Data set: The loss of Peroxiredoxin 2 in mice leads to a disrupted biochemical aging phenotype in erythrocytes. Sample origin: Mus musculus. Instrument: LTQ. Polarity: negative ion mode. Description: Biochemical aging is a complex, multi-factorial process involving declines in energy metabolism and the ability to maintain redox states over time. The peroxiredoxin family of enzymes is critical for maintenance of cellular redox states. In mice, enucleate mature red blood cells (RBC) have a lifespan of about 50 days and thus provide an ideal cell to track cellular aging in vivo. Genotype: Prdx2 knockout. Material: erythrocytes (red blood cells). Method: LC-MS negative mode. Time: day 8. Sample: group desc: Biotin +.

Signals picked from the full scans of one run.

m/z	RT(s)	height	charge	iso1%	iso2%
248.2	435	9.2e2	-	-	-
236.3	435	9.7e2	-	-	-
315.5	436	1.2e3	-	-	-
272.7	436	1.1e3	-	-	-
302.3	437	1.0e3	-	-	-
373.0	439	1.0e3	-	-	-
336.9	439	9.8e2	-	-	-
314.7	439	1.1e3	-	-	-
366.8	440	9.1e2	1	32	-
294.8	441	1.8e3	-	-	-
275.0	441	1.3e3	-	-	-
328.9	441	1.2e3	-	-	-
286.3	441	1.9e3	-	-	-
372.7	441	1.3e3	-	-	-
298.8	441	1.1e3	-	-	-
266.6	443	9.3e2	-	-	-
280.4	444	1.3e3	-	-	-
272.3	444	9.6e2	-	-	-
315.0	446	1.1e3	-	-	-
373.2	447	1.1e3	-	-	-
